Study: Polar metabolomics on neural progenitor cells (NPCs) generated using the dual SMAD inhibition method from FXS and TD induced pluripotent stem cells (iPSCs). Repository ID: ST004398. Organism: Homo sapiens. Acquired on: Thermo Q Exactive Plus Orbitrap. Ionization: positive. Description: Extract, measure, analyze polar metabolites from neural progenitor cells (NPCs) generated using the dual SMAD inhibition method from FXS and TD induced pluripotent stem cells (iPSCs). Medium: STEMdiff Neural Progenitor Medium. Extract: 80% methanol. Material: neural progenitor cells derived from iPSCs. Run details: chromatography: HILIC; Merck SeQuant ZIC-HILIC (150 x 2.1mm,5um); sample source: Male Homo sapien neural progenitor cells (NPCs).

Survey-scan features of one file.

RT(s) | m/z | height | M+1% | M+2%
450 | 111.044 | 2.3e5 | - | -
450 | 147.065 | 2.0e5 | - | -
450 | 83.050 | 1.5e5 | - | -
450 | 192.087 | 1.4e5 | - | -
450 | 194.010 | 1.4e5 | - | -
450 | 350.101 | 1.3e5 | - | -
450 | 212.103 | 1.1e5 | - | -
450 | 213.094 | 1.1e5 | - | -
450 | 96.922 | 1.1e5 | - | -
450 | 379.128 | 8.1e4 | - | -
450 | 215.897 | 6.4e4 | - | -
450 | 191.093 | 6.0e4 | - | -
450 | 270.119 | 5.3e4 | - | -
450 | 390.964 | 5.0e4 | - | -
450 | 168.066 | 4.4e4 | - | -
451 | 313.983 | 2.9e5 | - | -
451 | 156.984 | 2.1e5 | - | -
451 | 115.087 | 2.0e5 | - | -
451 | 212.105 | 1.4e5 | - | -
451 | 81.034 | 7.5e4 | - | -
451 | 158.981 | 7.5e4 | - | -
451 | 154.980 | 6.5e4 | - | -
451 | 312.987 | 6.5e4 | - | -
451 | 383.217 | 5.7e4 | - | -
453 | 230.186 | 1.2e5 | - | -
453 | 156.065 | 1.1e5 | - | -
453 | 176.128 | 9.5e4 | - | -
453 | 217.894 | 7.9e4 | - | -
454 | 340.047 | 5.6e5 | - | -
454 | 241.129 | 4.9e5 | 10 | -
454 | 446.053 | 4.0e5 | - | -
454 | 717.061 | 3.9e5 | - | -
454 | 444.056 | 3.6e5 | - | -
454 | 709.072 | 3.4e5 | - | -
454 | 285.047 | 2.8e5 | - | -
454 | 499.057 | 2.6e5 | - | -
454 | 179.040 | 2.5e5 | - | -
454 | 177.044 | 2.3e5 | - | -
454 | 448.051 | 2.3e5 | - | -
454 | 342.044 | 2.2e5 | - | -
454 | 497.060 | 2.1e5 | - | -
454 | 391.053 | 2.1e5 | - | -
454 | 501.054 | 2.1e5 | - | -
454 | 393.050 | 1.6e5 | - | -
454 | 287.044 | 1.6e5 | - | -
454 | 450.047 | 1.2e5 | - | -
454 | 395.047 | 1.1e5 | - | -
454 | 193.134 | 1.1e5 | - | -
454 | 707.075 | 9.7e4 | - | -
454 | 503.051 | 9.5e4 | - | -
454 | 389.056 | 7.6e4 | - | -
454 | 495.063 | 6.2e4 | - | -
454 | 83.086 | 5.9e4 | - | -
454 | 82.066 | 4.9e4 | - | -
456 | 336.053 | 3.0e5 | - | -
456 | 223.075 | 2.7e5 | - | -
456 | 282.044 | 1.8e5 | - | -
456 | 283.050 | 1.8e5 | - | -
456 | 719.058 | 1.7e5 | - | -
456 | 220.101 | 1.4e5 | - | -
456 | 442.060 | 1.1e5 | - | -
456 | 323.064 | 6.9e4 | - | -
456 | 150.066 | 4.8e4 | - | -
457 | 346.124 | 3.1e5 | - | -
457 | 97.029 | 2.6e5 | - | -
457 | 234.097 | 2.5e5 | - | -
457 | 198.011 | 2.2e5 | - | -
457 | 179.068 | 2.1e5 | - | -
457 | 85.029 | 1.5e5 | - | -
457 | 258.118 | 1.3e5 | - | -
457 | 360.140 | 1.1e5 | - | -
457 | 124.039 | 1.0e5 | - | -
457 | 169.050 | 9.4e4 | - | -
457 | 187.060 | 9.2e4 | - | -
457 | 233.113 | 8.6e4 | - | -
457 | 145.050 | 7.4e4 | - | -
457 | 190.082 | 6.9e4 | - | -
457 | 74.024 | 6.8e4 | - | -
457 | 123.044 | 6.2e4 | - | -
457 | 193.108 | 5.4e4 | - | -
458 | 301.074 | 5.0e5 | - | -
458 | 200.053 | 4.3e5 | - | -
458 | 198.097 | 3.8e5 | - | -
458 | 380.048 | 3.4e5 | - | -
458 | 250.086 | 3.4e5 | - | -
458 | 102.128 | 3.2e5 | - | -
458 | 180.086 | 2.1e5 | - | -
458 | 223.081 | 2.1e5 | - | -
458 | 174.087 | 1.6e5 | - | -
458 | 253.085 | 1.3e5 | - | -
458 | 230.113 | 1.2e5 | - | -
458 | 148.060 | 1.2e5 | - | -
458 | 196.007 | 1.2e5 | - | -
458 | 347.094 | 1.0e5 | - | -
458 | 238.009 | 8.8e4 | - | -
458 | 200.962 | 8.1e4 | - | -
458 | 446.216 | 7.6e4 | - | -
458 | 186.087 | 6.6e4 | - | -
458 | 174.040 | 5.9e4 | - | -
458 | 156.102 | 5.9e4 | - | -
458 | 313.176 | 5.3e4 | - | -
460 | 222.035 | 6.5e5 | - | -
460 | 191.103 | 5.3e5 | - | -
460 | 222.116 | 5.1e5 | 17 | -
460 | 203.053 | 5.0e5 | - | -
460 | 349.117 | 4.7e5 | - | -
460 | 330.102 | 4.5e5 | - | -
460 | 379.238 | 4.1e5 | - | -
460 | 73.077 | 3.6e5 | - | -
460 | 275.135 | 3.3e5 | - | -
460 | 177.069 | 2.9e5 | - | -
460 | 355.171 | 2.4e5 | - | -
460 | 214.099 | 1.7e5 | - | -
460 | 423.140 | 1.5e5 | - | -
460 | 337.160 | 1.5e5 | - | -
460 | 352.117 | 1.5e5 | - | -
460 | 244.017 | 1.4e5 | - | -
460 | 592.300 | 1.4e5 | 70 | -
460 | 158.081 | 1.3e5 | - | -
460 | 76.040 | 1.3e5 | - | -
460 | 286.140 | 1.3e5 | - | -
460 | 323.000 | 1.2e5 | - | -
460 | 314.084 | 1.1e5 | - | -
460 | 172.097 | 9.1e4 | - | -
460 | 101.035 | 5.9e4 | - | -
460 | 187.108 | 5.9e4 | - | -
460 | 140.071 | 4.8e4 | - | -
460 | 226.180 | 4.6e4 | - | -
461 | 260.172 | 5.4e5 | - | -
461 | 307.026 | 4.2e5 | - | -
461 | 148.043 | 3.7e5 | - | -
461 | 128.071 | 2.4e5 | - | -
461 | 161.096 | 1.6e5 | - | -
461 | 304.100 | 1.4e5 | - | -
461 | 169.134 | 1.4e5 | - | -
461 | 201.160 | 9.9e4 | - | -
461 | 267.173 | 7.5e4 | - | -
461 | 544.457 | 7.2e4 | - | -
461 | 174.076 | 6.5e4 | - | -
461 | 186.160 | 6.4e4 | - | -
461 | 112.112 | 5.6e4 | - | -
463 | 119.086 | 3.3e5 | - | -
463 | 402.094 | 2.4e5 | - | -
463 | 284.197 | 2.4e5 | - | -
463 | 339.264 | 2.0e5 | - | -
463 | 126.055 | 1.4e5 | - | -
463 | 234.185 | 8.5e4 | - | -
463 | 218.113 | 6.8e4 | - | -
463 | 408.272 | 6.5e4 | - | -
463 | 274.187 | 5.8e4 | - | -
464 | 263.074 | 6.0e5 | 11 | -
464 | 250.051 | 5.5e5 | - | -
464 | 261.088 | 3.3e5 | - | -
464 | 148.097 | 2.2e5 | - | -
464 | 354.077 | 1.7e5 | - | -
464 | 277.062 | 1.4e5 | - | -
464 | 183.102 | 1.3e5 | - | -
464 | 247.129 | 1.1e5 | - | -
464 | 319.099 | 1.0e5 | - | -
464 | 184.181 | 9.9e4 | - | -
464 | 158.165 | 8.0e4 | - | -
464 | 341.080 | 6.6e4 | - | -
465 | 133.074 | 6.5e5 | - | -
465 | 391.101 | 3.2e5 | - | -
465 | 401.214 | 2.8e5 | - | -
465 | 229.118 | 2.1e5 | - | -
465 | 212.064 | 1.8e5 | - | -
465 | 203.223 | 1.7e5 | - | -
465 | 120.054 | 1.5e5 | - | -
465 | 143.082 | 1.5e5 | - | -
465 | 246.181 | 1.4e5 | - | -
465 | 210.197 | 1.3e5 | - | -
465 | 441.156 | 1.2e5 | - | -
465 | 152.071 | 8.5e4 | - | -
465 | 175.119 | 8.5e4 | - | -
465 | 178.097 | 7.1e4 | - | -
465 | 155.118 | 6.5e4 | - | -
467 | 98.060 | 4.5e5 | - | -
467 | 380.151 | 4.4e5 | - | -
467 | 385.003 | 4.0e5 | - | -
467 | 283.075 | 2.0e5 | - | -
467 | 281.030 | 1.4e5 | - | -
467 | 208.100 | 1.3e5 | - | -
467 | 306.030 | 1.3e5 | - | -
468 | 104.107 | 5.9e5 | - | -
468 | 314.138 | 4.8e5 | - | -
468 | 381.137 | 4.1e5 | - | -
468 | 198.043 | 3.7e5 | - | -
468 | 214.067 | 3.6e5 | - | -
468 | 121.063 | 2.2e5 | - | -
468 | 161.092 | 2.0e5 | - | -
468 | 378.177 | 1.8e5 | - | -
468 | 261.120 | 1.8e5 | - | -
468 | 157.134 | 1.3e5 | - | -
470 | 252.137 | 2.3e5 | - | -
470 | 139.018 | 2.2e5 | - | -
470 | 180.062 | 2.2e5 | - | -
470 | 666.131 | 2.2e5 | - | -
470 | 406.132 | 2.2e5 | - | -
470 | 284.080 | 1.9e5 | - | -
470 | 351.068 | 1.7e5 | - | -
470 | 429.159 | 1.2e5 | - | -
471 | 375.198 | 1.8e5 | - | -
473 | 154.059 | 3.8e5 | - | -
473 | 72.056 | 3.7e5 | - | -
474 | 114.092 | 6.4e5 | - | -
474 | 407.269 | 2.7e5 | - | -
474 | 242.175 | 2.3e5 | - | -
474 | 116.107 | 2.2e5 | - | -
474 | 125.038 | 1.8e5 | - | -
474 | 97.992 | 1.5e5 | - | -
475 | 343.164 | 5.5e5 | - | -
475 | 259.107 | 5.0e5 | - | -
475 | 87.079 | 4.5e5 | - | -
475 | 115.050 | 4.1e5 | - | -
475 | 132.446 | 3.7e5 | - | -
475 | 88.113 | 3.4e5 | - | -
475 | 130.086 | 2.6e5 | - | -
475 | 147.113 | 2.1e5 | - | -
475 | 370.175 | 1.5e5 | - | -
477 | 131.163 | 3.4e5 | - | -
478 | 361.087 | 5.5e5 | - | -
478 | 283.110 | 4.4e5 | - | -
478 | 136.048 | 3.5e5 | - | -
478 | 242.098 | 2.2e5 | - | -
480 | 131.082 | 6.5e5 | - | -
480 | 160.060 | 4.0e5 | - | -
480 | 446.159 | 3.7e5 | - | -
480 | 125.000 | 3.2e5 | - | -
480 | 194.077 | 2.9e5 | - | -
480 | 112.087 | 2.6e5 | - | -
481 | 370.052 | 5.3e5 | - | -
481 | 96.045 | 4.4e5 | - | -
481 | 222.035 | 3.9e5 | - | -
481 | 90.059 | 3.7e5 | - | -
481 | 229.129 | 2.9e5 | - | -
481 | 317.193 | 2.4e5 | - | -
481 | 340.153 | 2.3e5 | - | -
481 | 230.096 | 2.1e5 | - | -
482 | 90.052 | 4.3e5 | - | -
482 | 347.085 | 3.5e5 | - | -
482 | 171.153 | 1.5e5 | - | -
484 | 218.150 | 5.9e5 | - | -
484 | 114.055 | 4.6e5 | - | -
484 | 228.232 | 2.3e5 | - | -
484 | 115.087 | 1.6e5 | - | -
488 | 107.061 | 6.3e5 | - | -
488 | 687.101 | 5.0e5 | - | -
488 | 202.180 | 2.8e5 | - | -
488 | 294.061 | 2.2e5 | - | -
490 | 272.080 | 6.6e5 | - | -
490 | 130.774 | 6.5e5 | - | -
490 | 147.090 | 6.2e5 | - | -
490 | 73.790 | 5.6e5 | - | -
490 | 130.061 | 4.9e5 | - | -
490 | 367.150 | 4.3e5 | - | -
490 | 84.056 | 1.5e5 | - | -
491 | 229.118 | 6.6e5 | - | -
491 | 80.050 | 6.1e5 | - | -
491 | 129.331 | 5.4e5 | - | -
491 | 85.052 | 3.1e5 | - | -
491 | 385.174 | 3.0e5 | - | -
491 | 192.138 | 2.2e5 | - | -
491 | 172.133 | 1.8e5 | - | -
492 | 156.065 | 6.5e5 | - | -
492 | 220.081 | 4.8e5 | - | -
492 | 84.049 | 3.2e5 | - | -
492 | 225.054 | 3.0e5 | - | -
492 | 79.042 | 2.8e5 | - | -
492 | 190.108 | 2.0e5 | - | -
494 | 112.040 | 6.1e5 | - | -
494 | 125.071 | 5.6e5 | - | -
494 | 542.068 | 5.1e5 | - | -
494 | 345.213 | 4.8e5 | - | -
494 | 293.145 | 3.9e5 | - | -
494 | 95.013 | 3.2e5 | - | -
494 | 210.072 | 2.8e5 | - | -
495 | 130.038 | 5.2e5 | - | -
495 | 358.164 | 3.4e5 | - | -
495 | 174.128 | 2.8e5 | - | -
495 | 193.122 | 2.4e5 | - | -
495 | 89.080 | 1.9e5 | - | -
497 | 146.214 | 6.5e5 | - | -
497 | 315.115 | 3.9e5 | - | -
497 | 190.118 | 3.8e5 | - | -
498 | 84.037 | 2.7e5 | - | -
498 | 85.052 | 2.1e5 | - | -
498 | 203.223 | 1.9e5 | - | -
499 | 147.101 | 4.0e5 | - | -
499 | 244.165 | 3.4e5 | - | -
499 | 407.269 | 2.8e5 | - | -
499 | 289.187 | 2.7e5 | - | -
499 | 126.055 | 2.1e5 | - | -
499 | 415.143 | 2.0e5 | - | -
499 | 381.079 | 1.6e5 | - | -
501 | 116.034 | 5.8e5 | - | -
501 | 95.061 | 4.7e5 | - | -
501 | 163.112 | 4.6e5 | - | -
501 | 250.051 | 4.6e5 | - | -
501 | 101.108 | 2.7e5 | - | -
501 | 109.076 | 2.0e5 | - | -
502 | 130.046 | 4.8e5 | - | -
502 | 212.053 | 3.1e5 | - | -
502 | 112.051 | 2.7e5 | - | -
502 | 98.097 | 2.2e5 | - | -
502 | 129.102 | 2.0e5 | - | -
502 | 476.129 | 1.8e5 | - | -
502 | 360.150 | 1.6e5 | - | -
502 | 269.211 | 1.0e5 | - | -
502 | 112.112 | 9.0e4 | - | -
502 | 115.050 | 8.3e4 | - | -
504 | 352.055 | 6.2e5 | - | -
504 | 246.181 | 4.1e5 | - | -
504 | 233.077 | 1.8e5 | - | -
504 | 238.092 | 1.4e5 | - | -
504 | 681.119 | 1.2e5 | - | -
504 | 241.154 | 1.0e5 | - | -
504 | 117.074 | 9.8e4 | - | -
504 | 165.068 | 8.8e4 | - | -
505 | 235.129 | 3.7e5 | - | -
505 | 204.134 | 3.0e5 | - | -
505 | 122.081 | 2.5e5 | - | -
505 | 126.066 | 2.3e5 | - | -
505 | 91.059 | 2.0e5 | - | -
505 | 178.035 | 1.0e5 | - | -
505 | 147.134 | 9.4e4 | - | -
506 | 116.107 | 2.3e5 | - | -
506 | 263.087 | 1.4e5 | - | -
506 | 183.101 | 1.2e5 | - | -
506 | 129.055 | 7.0e4 | - | -
506 | 115.095 | 6.3e4 | - | -
508 | 291.064 | 3.0e5 | - | -
508 | 305.480 | 1.7e5 | - | -
508 | 100.022 | 1.7e5 | - | -
508 | 284.196 | 1.5e5 | - | -
508 | 310.734 | 1.5e5 | - | -
508 | 638.145 | 1.4e5 | - | -
508 | 143.082 | 1.1e5 | - | -
508 | 408.050 | 1.1e5 | - | -
508 | 167.107 | 7.2e4 | - | -
509 | 659.139 | 4.7e5 | - | -
509 | 348.043 | 3.3e5 | - | -
509 | 290.080 | 2.5e5 | - | -
509 | 245.059 | 2.4e5 | - | -
509 | 480.209 | 1.5e5 | - | -
509 | 88.048 | 1.4e5 | - | -
509 | 329.193 | 1.4e5 | - | -
509 | 301.187 | 1.2e5 | - | -
509 | 180.102 | 1.0e5 | - | -
509 | 212.164 | 9.2e4 | - | -
509 | 172.097 | 8.4e4 | - | -
509 | 76.076 | 7.6e4 | - | -
511 | 162.022 | 5.1e5 | - | -
511 | 519.178 | 4.6e5 | - | -
511 | 386.068 | 4.4e5 | - | -
511 | 77.022 | 4.3e5 | - | -
511 | 334.106 | 3.8e5 | - | -
511 | 76.022 | 2.9e5 | - | -
511 | 142.032 | 2.2e5 | - | -
511 | 639.142 | 1.8e5 | - | -
511 | 101.060 | 1.6e5 | - | -
511 | 97.992 | 1.5e5 | - | -
511 | 116.017 | 1.5e5 | - | -
511 | 133.101 | 1.4e5 | - | -
511 | 132.089 | 1.4e5 | - | -
511 | 76.020 | 1.4e5 | - | -
511 | 323.145 | 9.7e4 | - | -
511 | 142.086 | 9.5e4 | - | -
511 | 88.078 | 9.0e4 | - | -
511 | 170.093 | 8.7e4 | - | -
512 | 76.022 | 3.5e5 | - | -
512 | 372.151 | 2.8e5 | - | -
512 | 154.017 | 2.8e5 | - | -
512 | 228.232 | 2.3e5 | - | -
512 | 653.123 | 2.1e5 | - | -
512 | 172.133 | 2.0e5 | - | -
512 | 172.112 | 1.5e5 | - | -
512 | 136.087 | 1.4e5 | - | -
512 | 202.071 | 1.3e5 | - | -
513 | 252.107 | 6.1e5 | - | -
513 | 302.134 | 5.6e5 | - | -
513 | 425.145 | 4.8e5 | - | -
513 | 266.123 | 4.1e5 | - | -
513 | 384.115 | 3.8e5 | - | -
513 | 122.081 | 2.8e5 | - | -
513 | 308.149 | 2.5e5 | - | -
513 | 163.133 | 2.1e5 | - | -
513 | 157.074 | 1.7e5 | - | -
513 | 171.153 | 1.4e5 | - | -
513 | 213.094 | 1.4e5 | - | -
513 | 208.100 | 1.0e5 | - | -
515 | 477.114 | 3.5e5 | - | -
515 | 172.080 | 3.2e5 | - | -
515 | 523.147 | 3.2e5 | - | -
515 | 333.177 | 3.0e5 | - | -
515 | 226.038 | 2.2e5 | - | -
515 | 158.165 | 1.7e5 | - | -
516 | 317.082 | 4.7e5 | - | -
516 | 118.065 | 3.5e5 | - | -
516 | 100.051 | 3.4e5 | - | -
